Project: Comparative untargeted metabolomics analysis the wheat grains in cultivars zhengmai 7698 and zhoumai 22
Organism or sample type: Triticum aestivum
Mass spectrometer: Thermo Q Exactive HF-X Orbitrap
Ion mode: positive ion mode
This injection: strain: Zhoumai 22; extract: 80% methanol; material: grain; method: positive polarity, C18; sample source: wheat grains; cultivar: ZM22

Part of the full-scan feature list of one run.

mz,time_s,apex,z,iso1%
539.3920,624,1.4e7,1,30
919.7280,624,6.1e6,-,-
425.3776,625,1.1e7,1,35
495.3083,625,9.2e6,1,30
562.1645,625,8.2e6,-,-
365.3029,625,6.3e6,-,-
407.3674,625,5.4e6,-,-
783.3961,625,4.5e6,-,-
463.3184,625,1.2e7,-,-
431.1693,625,9.2e6,-,-
507.3655,625,8.9e6,1,32
347.2945,625,5.9e6,-,-
499.1567,626,8.0e6,1,22
573.1621,626,7.4e6,1,22
641.1484,626,7.3e6,1,24
721.3566,626,6.9e6,1,60
335.2920,626,5.8e6,1,29
356.2927,626,5.6e6,-,-
548.2958,626,5.0e6,-,-
467.3501,627,1.6e7,1,28
481.3656,627,1.3e7,1,36
433.4041,627,8.9e6,1,29
448.3196,627,6.0e6,-,-
515.2753,627,5.7e6,-,-
517.3276,627,4.9e6,-,-
221.1174,627,4.5e6,-,-
1039.7935,627,4.3e6,1,67
301.1799,627,4.1e6,-,-
369.2418,627,4.0e6,-,-
603.3279,627,3.7e6,-,-
997.6053,627,3.7e6,-,-
463.2608,627,2.8e7,1,35
233.1175,627,1.1e7,1,16
207.1018,627,1.1e7,1,14
409.3464,627,6.9e6,1,29
765.5239,627,6.1e6,-,-
339.2881,627,6.0e6,-,-
289.1800,627,3.8e6,-,-
509.2585,627,3.8e6,-,-
343.2266,628,9.1e6,1,22
483.3455,628,4.4e6,-,-
379.3184,628,1.3e7,1,23
429.2975,628,1.0e7,1,25
288.9219,629,1.7e7,-,-
732.6262,629,1.2e7,1,58
764.5201,630,1.2e7,-,-
455.3341,630,8.3e6,1,34
498.9015,630,8.2e6,-,-
311.2191,630,6.3e6,1,24
413.3028,630,6.0e6,1,32
995.5908,630,5.6e6,1,53
424.8968,630,5.1e6,-,-
702.8635,630,5.0e6,-,-
356.9099,630,4.7e6,-,-
906.5163,630,4.3e6,-,-
362.9261,630,1.4e7,-,-
443.2686,630,6.3e6,1,31
634.8761,630,5.5e6,-,-
585.4487,630,4.5e6,1,44
435.2875,630,4.4e6,-,-
443.3518,631,2.3e7,1,28
430.9139,631,1.8e7,1,11
374.2640,631,1.7e7,1,23
400.2736,631,1.6e7,1,21
383.3045,631,1.3e7,-,-
664.5846,631,8.7e6,1,48
748.6210,631,8.5e6,1,48
566.8884,631,6.5e6,-,-
436.2351,631,5.4e6,-,-
743.5414,631,5.1e6,-,-
707.1688,631,2.3e7,1,67
405.2764,631,6.0e6,1,25
416.3214,631,4.4e6,-,-
930.2265,631,4.0e6,1,76
573.1798,631,3.7e6,-,-
322.2512,632,6.9e6,1,24
104.1074,632,4.1e6,-,-
415.2220,632,2.3e7,1,21
742.5381,632,1.0e7,-,-
505.1910,632,5.5e6,-,-
702.2134,632,3.9e6,1,65
463.2816,633,9.6e6,1,35
667.1639,633,6.5e6,-,-
614.3407,633,4.7e6,-,-
929.2250,633,4.4e6,-,-
467.2441,634,1.5e7,1,35
525.1726,634,6.5e6,-,-
604.4974,634,4.3e6,-,-
696.5531,634,3.7e6,-,-
451.3185,634,9.9e6,1,29
495.3083,634,7.8e6,1,29
884.5342,634,5.4e6,-,-
767.4402,634,4.6e6,1,45
859.6415,634,4.2e6,-,-
855.2061,634,4.1e6,1,75
613.4803,635,2.4e7,1,39
321.2103,635,1.7e7,1,19
391.2843,635,1.1e7,1,24
163.0390,635,9.6e6,-,-
149.0234,635,9.3e6,-,-
625.4480,635,7.4e6,1,49
385.2625,635,7.3e6,-,-
181.0497,635,5.8e6,-,-
667.4551,635,5.2e6,1,48
339.2210,635,4.7e6,-,-
603.4660,635,1.4e7,1,36
389.1976,635,9.4e6,1,24
487.2793,635,6.2e6,1,30
835.4271,635,3.8e6,1,53
941.6170,636,2.3e7,1,60
699.4521,636,1.8e7,1,43
369.2851,636,9.9e6,1,34
531.1892,636,8.1e6,-,-
457.1846,636,8.0e6,1,26
905.5126,636,7.6e6,-,-
663.4807,636,7.3e6,1,44
629.5114,636,7.1e6,-,-
927.7261,636,6.6e6,-,-
355.2607,636,5.4e6,-,-
764.5646,636,5.1e6,1,51
551.5032,636,4.7e6,1,34
469.3658,636,3.7e6,-,-
519.2610,637,1.8e7,-,-
463.3183,637,1.6e7,1,31
497.2793,637,1.1e7,1,36
599.1769,637,6.9e6,-,-
441.3354,637,5.5e6,-,-
371.2931,637,4.1e6,-,-
936.7347,638,1.9e7,1,33
256.2636,638,1.2e7,1,17
679.5184,638,6.3e6,1,55
889.6895,638,4.0e6,1,62
630.5146,638,3.8e6,-,-
685.5354,639,1.2e7,1,46
665.4964,639,1.1e7,1,41
671.4854,639,8.1e6,1,58
449.3027,639,6.9e6,-,-
520.2643,639,5.7e6,-,-
365.3036,639,4.1e6,-,-
397.2723,639,1.2e7,1,22
371.3164,639,1.1e7,1,41
439.3182,639,9.1e6,-,-
511.2553,639,6.0e6,-,-
533.2372,639,4.7e6,-,-
380.8353,639,3.7e6,-,-
267.2684,640,1.7e7,-,-
378.2891,640,1.3e7,2,61
376.3411,640,1.2e7,1,23
403.2783,640,8.6e6,-,-
427.2895,640,7.7e6,-,-
355.2512,640,6.6e6,-,-
833.5388,640,5.5e6,1,72
592.3979,640,4.8e6,-,-
557.4434,640,4.0e6,2,75
332.3110,641,1.4e7,-,-
517.2728,641,9.3e6,1,34
332.3555,641,8.9e6,-,-
465.2490,641,6.6e6,-,-
310.3676,641,6.6e6,-,-
532.9408,641,6.1e6,-,-
571.2196,641,5.7e6,-,-
121.1014,641,4.0e6,-,-
299.2939,641,9.1e6,-,-
333.3195,641,8.3e6,-,-
332.2347,641,8.0e6,-,-
533.3808,641,7.3e6,-,-
149.1325,641,5.2e6,-,-
198.1855,642,1.5e7,1,16
702.6010,642,7.9e6,1,53
142.1227,642,6.7e6,-,-
391.3186,642,4.6e6,-,-
114.0916,642,4.4e6,-,-
508.4379,642,4.2e6,2,96
205.1953,642,4.0e6,-,-
254.2480,642,2.6e7,1,16
240.2322,642,2.2e7,1,18
268.2634,642,2.0e7,1,17
184.1699,642,1.2e7,-,-
353.7876,642,1.1e7,2,56
156.1384,642,8.0e6,-,-
221.6482,642,7.5e6,-,-
533.4422,642,4.9e6,-,-
177.1640,642,4.8e6,-,-
331.9153,642,4.6e6,-,-
292.2999,642,4.5e6,-,-
268.2999,642,4.5e6,-,-
109.1015,642,3.9e6,-,-
330.6842,642,3.8e6,-,-
752.5709,642,3.7e6,-,-
226.2167,643,1.9e7,-,-
212.2010,643,1.7e7,1,21
170.1540,643,8.8e6,-,-
135.1169,643,5.9e6,-,-
329.2849,643,5.4e6,-,-
163.1483,643,5.4e6,-,-
128.1071,643,5.2e6,-,-
300.9615,643,4.7e6,-,-
380.2839,643,3.8e6,-,-
437.1924,643,4.9e6,-,-
740.5648,644,1.2e7,-,-
